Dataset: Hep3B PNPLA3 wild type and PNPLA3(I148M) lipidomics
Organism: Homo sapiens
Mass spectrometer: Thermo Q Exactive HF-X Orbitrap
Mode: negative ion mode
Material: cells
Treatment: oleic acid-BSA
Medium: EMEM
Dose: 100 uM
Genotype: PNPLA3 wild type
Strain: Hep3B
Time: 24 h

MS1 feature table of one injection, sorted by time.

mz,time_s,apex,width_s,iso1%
797.412,914,6.6e4,6,-
255.233,914,6.0e4,11,-
281.249,914,5.8e4,10,-
761.606,914,5.6e4,12,-
285.909,914,5.6e4,12,-
773.642,914,5.5e4,10,66
741.568,914,5.5e4,7,-
685.589,914,5.3e4,10,-
424.912,914,5.3e4,8,-
507.478,914,4.9e4,14,-
795.412,914,4.9e4,5,-
274.977,914,4.9e4,27,-
286.027,914,4.7e4,14,-
313.275,914,4.4e4,5,-
464.955,914,4.4e4,4,-
751.574,914,4.3e4,5,-
312.172,914,4.2e4,47,-
525.490,914,4.1e4,13,-
239.903,914,4.0e4,7,-
229.181,914,3.8e4,11,-
298.957,914,3.7e4,10,-
396.968,914,3.7e4,10,-
607.604,914,3.7e4,12,-
1016.726,915,3.5e5,7,72
329.033,915,2.2e5,44,-
702.545,915,1.7e5,8,52
203.060,915,1.0e5,31,-
754.576,915,8.3e4,10,-
214.477,915,6.9e4,7,-
468.897,915,6.3e4,11,-
814.643,915,5.9e4,10,82
210.884,915,5.9e4,12,-
1310.073,915,5.8e4,4,-
402.984,915,5.8e4,11,-
576.864,915,5.7e4,7,-
482.877,915,5.6e4,9,-
970.722,915,5.5e4,6,-
283.192,915,5.4e4,13,-
550.864,915,5.2e4,9,-
306.919,915,5.0e4,10,-
527.338,915,4.9e4,11,-
534.887,915,4.7e4,12,-
420.906,915,4.3e4,9,-
974.621,915,4.3e4,11,-
864.575,915,9.7e4,8,56
826.559,915,8.6e4,20,47
249.034,915,7.9e4,14,-
1084.714,915,5.7e4,8,-
588.898,915,5.6e4,13,-
488.893,915,5.1e4,9,-
541.483,915,5.0e4,14,-
285.207,915,4.3e4,14,-
530.867,915,3.9e4,9,-
471.404,915,3.7e4,15,-
894.547,915,3.6e4,7,-
315.254,916,6.2e4,17,-
462.323,916,4.4e4,18,-
567.536,916,3.9e4,16,-
890.588,916,3.8e4,7,-
596.562,917,2.4e5,5,33
1208.789,917,8.0e4,6,65
1068.687,918,2.2e5,7,64
777.533,918,7.1e4,9,-
836.609,918,4.2e4,4,-
700.610,918,4.0e4,9,-
664.550,919,7.0e4,5,-
796.550,919,4.3e4,10,-
1032.721,920,1.9e5,6,69
824.663,920,1.6e5,6,51
938.656,920,1.5e5,6,59
768.597,920,5.3e4,6,-
1192.793,920,4.5e4,6,71
1187.751,921,6.3e4,13,66
869.678,922,1.5e5,19,-
678.549,922,7.3e4,23,-
873.639,923,5.0e4,20,-
1466.910,923,4.0e4,6,76
242.995,923,4.0e4,20,-
820.608,924,1.1e5,25,-
715.613,924,5.2e4,21,-
763.605,925,1.0e5,33,-
221.878,925,5.7e4,21,-
872.637,926,9.4e4,24,-
914.551,926,3.8e4,8,-
271.016,927,2.1e5,24,-
230.931,927,5.3e4,19,-
218.878,927,4.9e4,20,-
244.901,927,4.7e4,35,-
430.069,927,4.3e4,46,-
248.945,927,3.8e4,9,-
990.710,928,3.3e5,7,61
846.564,928,8.2e4,8,59
1246.765,928,6.1e4,8,78
1058.698,928,3.8e4,8,-
840.658,929,8.6e4,8,56
202.939,929,4.6e4,28,-
908.643,929,4.4e4,6,-
944.706,929,4.3e4,7,63
1263.830,930,2.4e5,7,86
808.587,930,2.2e5,8,52
681.579,930,2.1e5,8,48
654.560,930,2.1e5,7,-
1437.844,930,9.6e4,7,67
656.561,930,7.7e4,11,44
1331.818,930,3.8e4,6,-
678.604,931,1.8e5,6,43
618.583,931,1.3e5,7,36
234.929,931,5.0e4,22,-
1182.773,932,1.4e5,7,57
848.623,932,1.2e5,18,51
958.628,932,4.8e4,6,67
622.578,933,2.6e5,6,46
690.566,933,2.3e5,6,50
730.576,933,9.8e4,9,35
1401.883,933,4.4e4,8,82
719.587,934,7.2e4,23,-
822.603,935,1.8e5,9,48
628.544,935,1.6e5,6,29
655.563,935,1.4e5,10,-
843.595,935,1.2e5,22,-
860.590,935,7.4e4,21,-
592.567,935,7.4e4,5,-
1044.857,935,4.2e4,20,75
752.551,936,6.4e4,6,-
224.880,936,6.0e4,22,-
1426.886,936,3.9e4,5,-
658.478,936,3.7e4,20,-
839.619,936,4.0e4,25,-
275.076,938,4.6e4,21,-
1192.794,938,1.5e5,6,71
1154.780,938,7.0e4,5,-
486.997,938,5.8e4,71,-
868.645,938,5.7e4,17,-
940.606,938,5.2e4,5,-
1016.726,939,2.6e5,6,57
893.647,939,1.4e5,19,-
866.629,939,1.1e5,13,54
703.591,939,6.7e4,13,-
207.088,939,6.0e4,35,-
769.623,940,3.3e5,6,50
776.641,940,1.5e5,5,-
816.612,940,1.3e5,25,-
808.667,941,2.4e5,7,50
244.985,941,1.6e5,367,-
810.602,941,8.8e4,7,-
236.105,941,7.2e4,26,-
829.591,941,5.6e4,27,-
1503.282,941,4.9e4,5,-
293.176,942,3.0e5,34,27
764.603,942,2.7e5,8,39
874.668,942,1.9e5,13,-
696.615,942,1.7e5,9,68
302.831,942,7.0e4,20,-
720.578,942,6.7e4,7,-
211.097,942,6.6e4,33,-
757.647,942,6.6e4,28,-
629.443,942,6.5e4,6,-
690.953,942,5.2e4,5,-
792.613,943,2.3e5,20,-
214.472,943,1.7e5,11,-
850.398,943,9.6e4,6,-
1191.595,943,8.8e4,15,-
1197.612,943,8.2e4,13,-
990.645,943,7.9e4,5,-
1124.614,943,7.4e4,17,-
744.597,943,7.3e4,12,-
1668.350,943,6.6e4,4,-
721.581,943,6.3e4,10,-
1078.620,943,6.2e4,18,-
723.626,943,4.2e4,8,-
693.652,944,3.5e5,9,43
652.589,944,1.4e5,6,-
1039.643,944,1.3e5,7,-
592.567,944,1.2e5,5,-
977.677,944,8.6e4,6,-
1075.886,944,7.6e4,13,-
221.154,944,7.2e4,11,-
239.092,944,6.6e4,36,-
1061.637,945,3.1e5,18,62
847.649,945,2.5e5,13,70
761.639,945,1.9e5,9,70
971.655,945,1.7e5,14,78
909.689,945,1.5e5,12,-
1129.624,945,1.3e5,21,65
702.587,945,1.2e5,17,-
857.202,945,1.1e5,6,69
1007.897,945,1.1e5,11,71
1009.623,945,1.0e5,15,70
943.712,945,9.2e4,16,79
1806.325,945,8.9e4,9,106
622.578,945,8.5e4,5,-
528.470,945,8.4e4,8,-
960.671,945,7.6e4,9,-
1020.721,945,7.5e4,8,73
742.632,945,7.0e4,61,-
859.732,945,6.9e4,9,-
1002.601,945,6.5e4,5,-
474.286,945,6.4e4,16,-
215.092,945,4.4e4,12,-
229.144,945,4.0e4,15,-
